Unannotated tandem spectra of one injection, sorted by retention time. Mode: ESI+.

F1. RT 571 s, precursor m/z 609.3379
81.0786: 13
83.0901: 10
97.1032: 9
118.9751: 11
197.0728: 9
256.9708: 10
263.1671: 11
267.1451: 10
282.8841: 9
320.1189: 10
331.1740: 10
335.1287: 13
588.3682: 11
609.3378: 100

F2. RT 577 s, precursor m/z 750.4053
117.0750: 9
184.0775: 11
204.1934: 9
212.0909: 9
280.0997: 9
361.2704: 11
537.3952: 8
709.3766: 100
710.3804: 46
711.3781: 91
711.4752: 8
712.3820: 28
713.3818: 10
747.5071: 9

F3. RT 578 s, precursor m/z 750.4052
137.0595: 6
144.1225: 5
184.0728: 9
274.1172: 5
538.3922: 10
584.2393: 6
683.1783: 6
709.3785: 100
710.2404: 6
710.3851: 58
711.3824: 33
712.3852: 23
713.3874: 6
747.5239: 6

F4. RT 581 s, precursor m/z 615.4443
155.0362: 7
239.2830: 8
247.0881: 7
282.1162: 7
303.1962: 7
312.2926: 11
356.0739: 7
393.2914: 7
425.3622: 7
442.1740: 10
487.4201: 6
489.3618: 12
522.3021: 8
615.4449: 100

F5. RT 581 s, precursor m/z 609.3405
94.0738: 12
204.1225: 12
211.0328: 11
230.0630: 13
295.1852: 13
296.3304: 11
301.1468: 16
311.2936: 68
312.3007: 17
455.6764: 10
487.3280: 10
606.8198: 10
607.3121: 15
609.3354: 100

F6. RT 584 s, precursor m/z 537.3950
97.0348: 2
144.0820: 2
182.0968: 2
184.8863: 2
241.2334: 2
254.2794: 3
282.2756: 2
294.1308: 2
308.3300: 2
313.1726: 2
369.2109: 3
389.1827: 2
492.5506: 2
537.3931: 100

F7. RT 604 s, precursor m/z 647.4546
131.0894: 19
199.0227: 15
206.9835: 17
294.0486: 17
311.1458: 20
319.0815: 15
331.1127: 21
332.9129: 17
339.2939: 26
361.2670: 18
363.2419: 19
441.2897: 45
645.4780: 32
647.4543: 100

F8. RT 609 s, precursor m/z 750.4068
101.0643: 5
293.2045: 5
349.1227: 5
403.2948: 5
410.2645: 4
422.8245: 4
425.8013: 5
654.3475: 4
655.3242: 4
667.7531: 5
709.3789: 100
710.3876: 53
711.3789: 64
712.3826: 27

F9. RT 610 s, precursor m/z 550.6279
119.0926: 13
125.0236: 16
141.0891: 13
155.1527: 16
191.8952: 20
211.0981: 14
254.2891: 17
282.3171: 18
307.1902: 14
321.1628: 13
343.9385: 13
391.2128: 16
453.2021: 15
550.6272: 100

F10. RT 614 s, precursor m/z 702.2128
223.0658: 22
225.0441: 23
281.0544: 19
285.0072: 36
299.0619: 37
300.0598: 29
355.0687: 100
356.0724: 59
357.0699: 32
359.0299: 46
360.0288: 18
361.0180: 29
371.1008: 35
430.0895: 24

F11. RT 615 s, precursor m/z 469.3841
86.0863: 13
97.1032: 11
132.9897: 11
158.9611: 11
177.0886: 10
243.0641: 9
269.1634: 9
315.1487: 12
365.1499: 10
389.2056: 10
404.4501: 9
451.3325: 11
467.5389: 11
469.3825: 100

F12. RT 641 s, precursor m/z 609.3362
166.1066: 13
224.0300: 17
265.0921: 13
279.0752: 14
282.3142: 38
295.1815: 17
298.3241: 18
360.3033: 14
361.2548: 14
394.2682: 13
492.5512: 21
520.5783: 21
521.5875: 13
609.3379: 100

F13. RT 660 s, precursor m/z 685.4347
239.0068: 10
275.1650: 9
287.1504: 10
313.0043: 9
321.2414: 10
332.1924: 9
383.2183: 10
387.2407: 12
389.1324: 9
407.2506: 9
549.2451: 9
656.8879: 11
683.8450: 10
685.4344: 100

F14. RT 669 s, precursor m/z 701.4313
87.0556: 12
184.9921: 15
206.0815: 12
208.1411: 16
247.0292: 15
251.1578: 11
265.1356: 12
267.1592: 12
312.1469: 13
371.1813: 12
386.1580: 12
459.4105: 12
699.3181: 12
701.4315: 100

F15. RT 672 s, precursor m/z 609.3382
90.9802: 18
119.0880: 18
135.0054: 14
152.1219: 15
177.0173: 18
279.1190: 14
282.3130: 23
311.2896: 21
313.1793: 15
329.1516: 13
337.1261: 16
348.2571: 14
520.5777: 26
609.3389: 100

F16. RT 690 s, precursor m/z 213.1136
77.0457: 10
106.0638: 11
107.0651: 15
112.0771: 13
115.0595: 13
131.0606: 13
146.0878: 21
152.0675: 15
158.0697: 13
172.0876: 16
173.1001: 12
174.0968: 15
183.0926: 10
213.1136: 100

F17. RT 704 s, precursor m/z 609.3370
233.0357: 10
263.1703: 14
265.2187: 10
268.9676: 10
282.3116: 14
283.3221: 8
296.9596: 10
316.2045: 9
332.2346: 10
338.9604: 8
461.2254: 9
540.2979: 9
582.2844: 10
609.3369: 100

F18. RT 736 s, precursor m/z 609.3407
178.1353: 13
186.9978: 13
216.9267: 15
245.1205: 12
270.9714: 13
282.3165: 23
319.0500: 15
321.2053: 12
330.7335: 13
441.3092: 14
451.2403: 13
522.5702: 20
607.3181: 25
609.3367: 100

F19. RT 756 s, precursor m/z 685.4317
123.0485: 13
329.0933: 12
343.2102: 13
358.0659: 12
359.0332: 12
413.2680: 14
419.2337: 13
423.2645: 13
429.0752: 18
516.8001: 13
574.0488: 13
683.3586: 13
683.6044: 15
685.4373: 100

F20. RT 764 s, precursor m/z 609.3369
254.2809: 19
281.0148: 13
282.3135: 65
289.1028: 13
296.3364: 15
309.2339: 12
337.1037: 13
347.1409: 12
377.0699: 12
436.4857: 14
483.1188: 12
520.5798: 16
607.3569: 20
609.3386: 100

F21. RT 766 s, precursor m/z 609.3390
89.0324: 14
203.1098: 15
274.1403: 13
282.3165: 21
285.9452: 16
289.1372: 17
347.1083: 13
375.8019: 14
385.1734: 13
400.4151: 15
507.6821: 13
606.4083: 15
607.6915: 19
609.3374: 100

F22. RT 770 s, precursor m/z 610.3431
124.0872: 25
157.9828: 23
221.1095: 23
270.9864: 26
282.3118: 62
283.3185: 40
331.1451: 26
414.3889: 30
427.2004: 26
554.6013: 25
607.2991: 26
607.4062: 23
608.6686: 100
610.3441: 90

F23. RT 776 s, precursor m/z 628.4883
158.9945: 17
198.9956: 17
219.0963: 16
270.1342: 14
286.9489: 15
301.0068: 15
343.9173: 14
344.2860: 17
363.9980: 13
493.2275: 13
540.3610: 14
560.5005: 100
561.5043: 45
562.5034: 18

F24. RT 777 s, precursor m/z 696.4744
90.9822: 13
148.9491: 12
153.1632: 11
175.1341: 14
209.0736: 13
241.9191: 11
275.0887: 14
310.1965: 12
311.1144: 12
483.1677: 12
525.2816: 13
560.5013: 100
560.5903: 16
561.5063: 27

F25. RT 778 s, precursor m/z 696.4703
106.9521: 13
109.1028: 12
124.0980: 12
231.0764: 12
349.2472: 12
411.2176: 12
443.2600: 17
449.3492: 13
553.4900: 12
557.3971: 12
560.4962: 100
561.5010: 30
569.4666: 15
627.2197: 12

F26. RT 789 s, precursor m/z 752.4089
216.9231: 14
218.9227: 7
251.0793: 7
358.0680: 6
399.2121: 8
535.7084: 7
570.8276: 6
709.1309: 7
709.3806: 100
710.3832: 65
711.3804: 89
711.4619: 15
712.3823: 32
713.3906: 8

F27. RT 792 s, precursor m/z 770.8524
90.9804: 14
131.0784: 10
158.9663: 16
184.0786: 11
200.9572: 9
226.9539: 100
245.9991: 10
294.9359: 10
312.8952: 10
361.2792: 10
362.9285: 35
429.9091: 12
430.9064: 24
431.9062: 10

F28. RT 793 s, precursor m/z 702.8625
130.8713: 10
158.9663: 27
177.1155: 16
184.0757: 22
191.0892: 9
206.1012: 8
224.0963: 9
226.9516: 100
227.9581: 8
263.1484: 8
270.0223: 9
276.0692: 8
294.9375: 13
362.9302: 9

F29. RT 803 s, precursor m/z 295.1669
84.9633: 29
109.0741: 14
117.9629: 14
158.9287: 53
173.0940: 15
195.9364: 15
196.0813: 14
213.1129: 100
214.9258: 13
215.1124: 14
237.1136: 25
246.8976: 13
254.1438: 24
295.1687: 17

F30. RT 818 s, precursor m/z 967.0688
174.9002: 9
278.9466: 11
315.3539: 18
775.6991: 9
814.2679: 10
820.2347: 9
829.7697: 9
843.9905: 10
878.0587: 10
889.9084: 13
922.0121: 100
923.0118: 37
924.0107: 20
958.4915: 15

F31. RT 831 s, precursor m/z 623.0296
116.9869: 74
156.0377: 68
373.1632: 61
435.3289: 70
457.1670: 73
478.3954: 71
502.8076: 70
515.7266: 77
529.2576: 70
539.9836: 76
550.3209: 82
582.7463: 73
615.7744: 66
623.0337: 100

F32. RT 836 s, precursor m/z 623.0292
348.9925: 25
437.7503: 31
445.7719: 26
463.3036: 29
465.8615: 26
488.1885: 24
488.8080: 33
495.4756: 27
507.7765: 30
513.7784: 31
549.7476: 31
597.8969: 30
611.3922: 26
623.0321: 100

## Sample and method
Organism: Mus musculus
Acquired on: maXis
This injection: health: healthy; genotype: germ free; extract: ethanol-water (9:1); method: extraction ethanol-water (9:1); C18 positive ESI; sex: female
Data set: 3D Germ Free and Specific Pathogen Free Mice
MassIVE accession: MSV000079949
